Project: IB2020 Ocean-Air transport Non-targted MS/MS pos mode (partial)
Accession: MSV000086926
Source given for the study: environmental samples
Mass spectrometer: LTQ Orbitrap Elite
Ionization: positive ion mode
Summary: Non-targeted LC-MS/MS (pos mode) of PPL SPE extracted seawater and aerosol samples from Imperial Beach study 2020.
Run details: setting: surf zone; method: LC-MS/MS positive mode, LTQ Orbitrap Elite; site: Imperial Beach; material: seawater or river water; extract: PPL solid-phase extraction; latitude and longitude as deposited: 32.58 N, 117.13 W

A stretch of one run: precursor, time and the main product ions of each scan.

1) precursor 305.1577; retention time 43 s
(305.155,999)
(287.072,18)
(287.163,13)
(259.133,11)
(201.073,10)
(207.099,10)
(245.114,9)
(259.168,8)
(203.105,8)
(287.129,6)
(269.154,6)
(263.126,6)
(203.141,6)
(277.118,6)

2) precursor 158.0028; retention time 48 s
(125.002,999)
(106.991,204)
(97.007,181)
(158.002,81)
(148.018,73)
(130.007,53)
(143.013,22)
(120.023,19)
(78.997,14)
(152.997,12)
(149.038,11)

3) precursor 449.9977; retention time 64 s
(265.039,999)
(221.050,573)
(449.997,217)
(59.060,198)
(264.031,62)
(432.142,53)
(220.041,44)
(193.055,38)
(188.070,37)
(432.085,33)
(195.034,24)
(171.076,24)
(404.101,22)
(192.047,20)

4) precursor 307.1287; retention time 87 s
(307.130,999)
(289.119,163)
(289.083,41)
(261.125,21)
(261.089,19)
(245.128,16)
(279.134,13)
(175.086,13)
(263.099,13)
(279.099,13)
(185.137,12)
(263.141,12)
(290.103,11)
(262.108,10)

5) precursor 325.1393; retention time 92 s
(325.141,999)
(307.129,254)
(307.094,121)
(279.098,62)
(308.114,60)
(279.132,53)
(237.109,42)
(289.120,38)
(261.086,27)
(251.103,26)
(262.108,25)
(289.083,24)
(263.103,24)
(281.114,23)

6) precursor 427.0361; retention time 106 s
(427.035,999)
(269.112,718)
(271.128,298)
(299.123,121)
(409.122,57)
(285.107,55)
(300.130,55)
(244.081,36)
(241.118,35)
(283.127,33)
(391.114,33)
(257.077,31)
(381.132,28)
(363.119,26)

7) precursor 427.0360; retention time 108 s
(427.035,999)
(269.112,825)
(271.128,354)
(299.123,132)
(409.119,98)
(285.108,75)
(300.132,68)
(391.111,54)
(244.081,49)
(363.120,45)
(381.128,38)
(283.129,35)
(248.092,35)
(213.088,30)

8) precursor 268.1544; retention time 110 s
(268.153,999)
(250.105,65)
(250.070,22)
(222.075,12)
(250.138,12)
(232.096,11)
(222.111,10)
(206.081,8)
(240.084,7)
(224.090,7)
(208.096,6)
(194.080,6)
(208.132,6)
(178.085,5)

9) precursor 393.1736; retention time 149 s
(393.169,999)
(261.130,106)
(375.115,51)
(375.154,41)
(347.120,29)
(333.105,17)
(357.102,14)
(349.210,14)
(329.106,13)
(331.126,10)
(301.104,10)
(357.142,9)
(347.159,8)
(333.143,7)

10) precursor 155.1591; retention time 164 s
(155.159,999)
(121.098,713)
(92.060,287)
(91.054,163)
(93.066,15)
(109.065,8)

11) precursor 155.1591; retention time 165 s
(155.159,999)
(121.098,781)
(92.060,294)
(91.054,166)
(93.066,16)

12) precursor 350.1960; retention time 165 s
(350.195,999)
(332.114,83)
(332.151,44)
(304.119,32)
(203.102,24)
(333.143,22)
(332.186,18)
(286.108,15)
(314.101,13)
(290.102,12)
(322.129,12)
(304.157,10)
(314.138,10)
(318.099,9)

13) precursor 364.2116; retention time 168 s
(364.212,999)
(346.133,40)
(318.136,17)
(346.093,15)
(346.167,15)
(318.098,12)
(328.120,11)
(300.125,9)
(347.126,9)
(347.160,9)
(304.121,8)
(319.130,8)
(300.089,7)
(336.147,7)

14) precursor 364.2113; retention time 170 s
(364.211,999)
(346.134,28)
(332.185,17)
(318.135,12)
(346.166,9)
(347.160,9)
(318.098,8)
(328.119,8)
(300.123,8)
(336.145,8)
(346.092,7)
(347.122,6)
(304.122,5)

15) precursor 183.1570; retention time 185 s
(165.146,999)
(183.157,82)
(155.085,20)
(131.085,12)
(123.080,11)

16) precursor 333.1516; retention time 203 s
(333.151,999)
(316.190,8)

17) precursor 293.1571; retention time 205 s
(293.156,999)
(171.120,913)
(172.124,64)
(275.146,50)
(105.033,36)
(153.110,21)
(127.130,15)

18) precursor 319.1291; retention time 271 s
(301.116,999)
(273.146,449)
(301.145,379)
(273.114,204)
(259.130,198)
(255.137,185)
(287.138,153)
(245.114,126)
(258.112,125)
(245.152,123)
(227.142,122)
(231.100,121)
(283.132,118)
(231.136,113)

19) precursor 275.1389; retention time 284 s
(275.140,999)
(136.075,278)
(152.070,140)
(247.146,62)
(258.112,55)
(229.121,53)
(257.127,39)
(215.105,30)
(108.080,30)
(201.127,23)
(257.155,22)
(93.069,21)
(187.111,18)
(140.070,16)

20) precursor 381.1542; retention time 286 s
(363.137,999)
(317.136,982)
(335.148,931)
(345.130,810)
(299.125,666)
(321.132,544)
(289.142,530)
(345.168,512)
(271.131,494)
(275.127,487)
(304.153,483)
(299.161,471)
(257.118,454)
(349.132,446)

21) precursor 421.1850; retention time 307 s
(421.188,999)
(403.179,139)
(357.168,137)
(343.124,112)
(403.129,103)
(385.166,93)
(375.181,87)
(315.158,78)
(377.197,75)
(339.156,74)
(375.139,66)
(269.154,65)
(377.150,64)
(329.174,63)

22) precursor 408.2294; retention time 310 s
(390.219,999)
(408.223,516)
(354.241,51)

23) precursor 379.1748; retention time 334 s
(379.171,999)
(361.163,107)
(333.168,82)
(315.157,77)
(343.152,67)
(301.142,46)
(297.146,44)
(347.109,40)
(319.153,37)
(255.138,35)
(287.164,32)
(269.153,31)
(273.147,27)
(287.126,25)

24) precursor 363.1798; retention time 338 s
(345.168,999)
(299.162,726)
(317.173,645)
(327.157,605)
(345.131,466)
(303.157,387)
(317.137,359)
(285.148,354)
(331.111,310)
(257.153,286)
(299.127,245)
(281.151,230)
(303.122,221)
(271.169,217)

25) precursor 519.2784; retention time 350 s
(519.277,999)
(501.208,19)
(135.079,12)
(191.106,12)
(455.205,10)
(465.190,10)
(109.101,10)
(107.085,10)
(217.122,9)
(231.100,9)
(151.074,9)
(189.090,9)
(457.216,9)
(123.080,8)

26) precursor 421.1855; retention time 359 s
(421.188,999)
(403.169,148)
(357.170,104)
(403.218,96)
(385.161,93)
(343.151,81)
(339.159,69)
(315.157,68)
(359.180,68)
(377.187,65)
(375.180,64)
(325.143,62)
(377.160,61)
(361.164,58)

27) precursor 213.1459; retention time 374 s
(213.145,999)
(185.095,23)
(157.101,20)
(185.132,20)
(171.116,19)
(171.079,11)
(195.116,9)
(198.103,8)
(143.085,7)

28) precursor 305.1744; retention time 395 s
(305.177,999)
(287.164,356)
(245.152,188)
(245.116,186)
(259.168,167)
(259.095,145)
(151.075,133)
(277.140,107)
(287.126,104)
(269.153,101)
(259.132,88)
(241.158,82)
(247.132,79)
(231.100,76)

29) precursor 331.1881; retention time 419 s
(331.189,999)
(313.181,76)
(177.088,45)
(285.183,44)
(287.161,39)
(285.148,38)
(271.169,34)
(313.145,34)
(271.131,25)
(243.136,23)
(267.174,19)
(257.151,18)
(267.138,18)
(225.127,17)

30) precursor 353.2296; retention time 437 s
(353.229,999)
(307.168,18)
(335.165,17)
(335.200,15)
(325.179,14)
(293.152,12)
(317.134,12)
(307.205,11)
(307.132,10)
(133.101,10)
(317.172,10)
(309.183,9)
(161.096,9)
(309.145,8)

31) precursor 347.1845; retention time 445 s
(347.181,999)
(329.173,112)
(301.179,94)
(287.163,71)
(283.168,57)
(311.162,52)
(269.152,41)
(201.126,38)
(259.167,37)
(315.160,34)
(329.136,33)
(329.209,31)
(241.158,30)
(287.127,27)

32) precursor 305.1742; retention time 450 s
(305.176,999)
(287.163,166)
(259.169,108)
(245.152,80)
(205.121,76)
(269.153,49)
(151.075,48)
(247.132,44)
(245.116,40)
(259.129,39)
(227.142,37)
(241.159,37)
(203.107,36)
(217.121,32)

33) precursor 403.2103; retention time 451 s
(403.211,999)
(385.203,110)
(339.194,70)
(357.204,69)
(385.162,56)
(385.237,55)
(325.178,54)
(367.190,52)
(367.148,52)
(371.181,52)
(359.180,48)
(133.101,43)
(343.187,43)
(283.169,41)

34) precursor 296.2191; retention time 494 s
(296.218,999)
(264.191,18)
(221.117,8)
(277.059,6)

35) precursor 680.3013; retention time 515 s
(534.376,999)
(552.387,574)
(680.297,470)
(156.101,382)
(310.200,368)
(516.366,331)
(662.286,201)
(282.204,188)
(478.351,181)
(460.341,123)
(606.262,106)
(184.073,101)
(196.132,92)
(438.108,66)

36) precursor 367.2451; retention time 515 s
(367.244,999)
(349.175,43)
(349.214,43)
(321.183,31)
(339.193,28)
(331.186,27)
(293.150,25)
(331.151,21)
(225.126,21)
(215.105,19)
(307.166,19)
(173.094,19)
(265.156,19)
(211.111,17)

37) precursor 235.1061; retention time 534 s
(235.105,999)
(151.038,460)
(111.053,185)
(152.042,12)

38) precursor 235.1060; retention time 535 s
(235.105,999)
(151.038,441)
(111.053,168)

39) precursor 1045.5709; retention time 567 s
(1013.539,999)
(995.530,152)
(1045.566,151)
(771.423,90)
(803.452,41)
(1014.520,37)
(599.806,26)
(190.202,26)
(184.072,26)
(340.959,25)
(384.449,25)
(347.008,24)
(611.123,23)
(563.493,23)

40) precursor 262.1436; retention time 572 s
(262.143,999)
(242.072,7)

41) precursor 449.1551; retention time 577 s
(426.137,999)
(444.148,902)
(421.132,842)
(449.150,230)
(403.120,206)
(408.125,143)
(383.097,51)
(155.010,44)
(365.083,38)
(385.115,34)
(159.117,26)
(271.078,26)
(313.272,24)
(133.101,24)

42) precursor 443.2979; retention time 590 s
(431.995,999)
(407.215,938)
(95.085,799)
(121.100,771)
(425.262,732)
(109.101,714)
(123.116,659)
(432.996,659)
(119.085,641)
(89.059,594)
(425.303,594)
(189.127,592)
(231.137,574)
(173.132,569)

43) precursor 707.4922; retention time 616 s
(707.488,999)
(566.548,265)
(184.072,93)
(340.319,68)
(185.077,25)
(548.535,17)
(319.721,16)
(102.982,13)
(322.310,12)
(277.224,11)
(469.750,10)
(148.004,10)
(416.026,10)
(121.102,10)

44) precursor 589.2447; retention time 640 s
(589.242,999)
(529.221,110)
(530.226,67)
(531.233,9)
(485.232,8)

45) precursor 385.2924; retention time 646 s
(385.291,999)
(273.150,5)

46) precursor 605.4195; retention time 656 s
(545.252,999)
(546.255,278)
(573.247,218)
(574.250,68)
(459.215,47)
(605.414,23)
(513.225,22)
(485.233,20)
(529.256,13)
(517.257,13)
(514.229,12)

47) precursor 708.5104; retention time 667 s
(495.263,999)
(551.325,999)
(607.388,333)
(439.202,71)
(663.451,59)
(498.374,43)
(472.356,36)
(236.147,27)
(553.329,23)
(227.198,19)
(552.315,18)
(428.334,18)
(446.342,17)
(497.271,15)

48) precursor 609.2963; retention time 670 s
(549.274,999)
(609.294,999)
(548.268,109)
(547.262,41)
(577.261,40)
(581.292,39)
(549.391,36)
(171.137,16)
(600.730,15)
(108.988,15)
(166.159,14)
(278.852,14)
(190.228,14)
(316.045,14)

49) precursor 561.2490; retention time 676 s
(502.234,999)
(561.247,248)
(533.247,40)
(501.220,32)
(515.238,27)
(95.085,25)
(191.884,14)
(252.063,13)
(391.948,13)
(95.951,12)
(556.402,12)
(457.539,12)
(126.094,11)
(443.227,11)

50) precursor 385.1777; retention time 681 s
(385.177,999)
(385.290,206)
(385.141,110)
(384.325,10)
(384.133,9)

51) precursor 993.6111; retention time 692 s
(993.609,999)
(535.319,180)
(481.272,155)
(313.235,89)
(285.169,78)
(681.368,77)
(968.930,57)
(385.179,55)
(83.930,54)
(202.855,52)
(518.767,52)
(107.104,52)
(151.855,51)
(467.795,51)

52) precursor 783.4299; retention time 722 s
(555.219,999)
(783.426,451)
(556.222,225)
(270.985,110)
(273.179,85)
(329.027,55)
(288.996,27)
(230.994,14)
(453.281,13)
(274.183,12)

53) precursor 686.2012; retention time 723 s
(361.025,999)
(359.027,858)
(360.027,566)
(239.094,454)
(91.057,434)
(357.066,325)
(167.055,321)
(225.042,245)
(355.070,205)
(241.091,186)
(299.061,161)
(431.085,133)
(301.061,116)
(356.070,111)

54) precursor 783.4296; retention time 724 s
(555.218,999)
(783.426,448)
(556.222,249)
(270.985,107)
(273.179,92)
(329.027,51)
(557.218,29)
(288.995,23)
(230.993,15)
(453.280,13)
(307.223,12)
(274.181,11)

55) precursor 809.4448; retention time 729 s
(555.219,999)
(809.441,793)
(581.234,628)
(270.985,205)
(329.026,116)
(299.194,101)
(556.223,85)
(273.179,75)
(288.995,42)
(582.232,40)
(453.280,23)
(276.327,20)
(365.234,17)
(269.061,16)

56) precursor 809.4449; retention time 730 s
(555.219,999)
(809.442,950)
(581.234,676)
(270.985,146)
(299.196,95)
(329.027,92)
(273.180,65)
(556.218,43)
(288.998,37)
(250.836,17)
(476.262,17)
(230.993,16)
(582.231,16)
(128.909,16)

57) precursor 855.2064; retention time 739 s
(855.200,999)
(629.415,561)
(371.217,361)
(297.181,241)
(355.224,213)
(333.240,153)
(642.070,91)
(373.234,74)
(238.025,63)
(124.014,62)
(615.774,62)
(463.367,61)
(411.952,60)
(619.560,60)

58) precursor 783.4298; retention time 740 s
(555.218,999)
(783.426,406)
(556.221,174)
(270.985,117)
(273.179,99)
(329.027,60)
(288.995,26)
(453.277,17)
(274.180,13)
(230.990,11)

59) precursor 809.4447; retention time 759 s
(555.218,999)
(809.441,890)
(581.233,701)
(270.985,143)
(329.027,103)
(299.194,93)
(273.178,79)
(288.995,40)
(697.627,36)
(186.125,29)
(217.268,27)
(268.052,27)
(767.353,26)
(287.879,26)

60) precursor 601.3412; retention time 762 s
(601.335,999)
(486.365,244)
(175.072,91)
(133.086,59)
(89.060,49)
(471.346,43)
(229.000,30)
(578.389,29)
(445.764,27)
(466.471,26)
(57.916,26)
(267.213,25)
(565.457,25)
(245.955,24)

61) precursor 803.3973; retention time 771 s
(575.186,999)
(555.219,936)
(803.394,839)
(270.984,212)
(293.148,125)
(329.028,106)
(273.178,87)
(493.366,70)
(288.996,50)
(624.331,47)
(482.290,46)
(175.091,46)
(333.708,45)
(459.919,45)

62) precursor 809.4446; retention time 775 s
(555.218,999)
(581.234,850)
(809.440,837)
(270.985,268)
(299.197,163)
(273.180,118)
(329.026,97)
(195.003,70)
(194.228,49)
(371.933,48)
(183.044,47)
(232.025,46)
(445.123,46)
(525.338,45)

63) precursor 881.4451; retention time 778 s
(603.219,999)
(881.442,809)
(605.234,729)
(270.985,205)
(323.195,166)
(329.027,154)
(321.179,136)
(604.220,45)
(288.997,43)
(323.039,33)
(518.034,29)
(547.420,22)
(355.220,21)
(217.801,21)

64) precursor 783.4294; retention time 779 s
(555.218,999)
(783.427,404)
(270.986,105)
(273.179,97)
(329.027,60)
(198.975,40)
(285.243,37)
(181.225,26)
(286.248,26)
(142.958,25)
(487.396,25)
(626.356,25)
(298.713,24)
(749.947,24)

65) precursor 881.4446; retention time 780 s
(603.217,999)
(605.233,700)
(881.440,665)
(270.984,272)
(329.026,165)
(604.220,155)
(323.194,144)
(321.178,142)
(606.236,111)
(288.996,45)
(503.293,26)
(501.278,19)
(847.474,17)
(322.184,17)

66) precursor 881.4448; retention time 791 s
(603.218,999)
(881.441,907)
(605.233,689)
(270.984,303)
(329.025,172)
(323.193,160)
(321.180,116)
(579.216,97)
(802.079,65)
(249.306,57)
(761.140,53)
(241.149,46)
(348.962,44)
(409.106,44)

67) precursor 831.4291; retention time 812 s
(555.218,999)
(831.426,642)
(603.218,502)
(270.985,152)
(321.178,92)
(329.026,92)
(273.178,78)
(288.995,32)
(556.218,28)
(557.212,20)
(673.688,20)
(581.238,19)
(269.173,18)
(632.262,17)

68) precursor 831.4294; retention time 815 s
(555.218,999)
(831.426,680)
(603.218,661)
(355.068,282)
(556.221,259)
(299.060,245)
(270.985,202)
(604.221,197)
(239.094,194)
(359.027,143)
(321.179,130)
(329.026,111)
(167.055,95)
(273.179,81)

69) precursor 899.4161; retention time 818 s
(831.426,999)
(555.217,553)
(603.217,455)
(345.022,106)
(270.985,68)
(685.652,54)
(329.023,45)
(240.012,40)
(125.877,40)
(263.934,38)
(452.287,38)
(321.181,38)
(183.956,37)
(105.051,36)

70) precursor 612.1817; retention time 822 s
(357.066,999)
(355.068,561)
(239.094,506)
(299.060,387)
(356.069,382)
(91.057,357)
(301.058,356)
(167.055,320)
(241.091,244)
(375.076,205)
(285.008,202)
(420.991,190)
(287.008,180)
(240.094,178)

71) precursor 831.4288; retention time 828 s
(555.218,999)
(831.426,847)
(603.218,710)
(270.985,180)
(329.026,120)
(321.179,118)
(273.179,105)
(556.219,72)
(604.222,41)
(285.240,29)
(288.993,27)
(437.295,16)
(75.973,16)
(743.631,15)

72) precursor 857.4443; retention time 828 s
(555.217,999)
(857.441,467)
(629.232,204)
(270.984,131)
(347.193,98)
(329.024,62)
(273.179,45)
(288.995,32)
(581.232,26)
(312.123,17)
(636.420,17)
(710.475,16)
(671.189,15)
(597.977,15)

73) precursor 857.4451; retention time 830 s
(555.218,999)
(857.441,472)
(629.234,186)
(270.984,121)
(347.194,102)
(329.027,53)
(273.180,38)
(556.221,25)
(603.207,24)
(581.232,23)
(636.418,17)
(288.996,16)
(453.282,13)
(298.939,13)

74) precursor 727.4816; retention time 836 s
(727.479,999)
(184.073,177)
(198.973,135)
(286.988,135)
(164.008,135)
(146.981,116)
(359.052,67)
(463.155,66)
(609.629,65)
(555.218,64)
(332.063,64)
(377.246,63)
(268.899,60)
(553.247,60)

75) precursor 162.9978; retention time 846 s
(139.981,999)
(116.965,124)
(157.992,12)
(135.080,12)
(159.012,11)

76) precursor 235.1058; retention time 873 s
(235.106,999)
(151.038,458)
(111.053,172)
(179.106,53)
(175.111,47)
(189.127,43)
(217.121,39)
(189.090,29)
(179.070,28)
(217.086,24)
(193.085,21)
(161.095,21)
(147.079,18)
(211.927,18)

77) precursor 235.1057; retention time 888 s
(235.106,999)
(151.038,432)
(111.053,190)
(217.121,55)
(179.106,36)
(175.111,36)
(189.127,36)
(175.075,35)
(217.084,34)
(175.148,24)
(193.123,22)
(207.101,22)
(193.086,21)
(189.091,21)
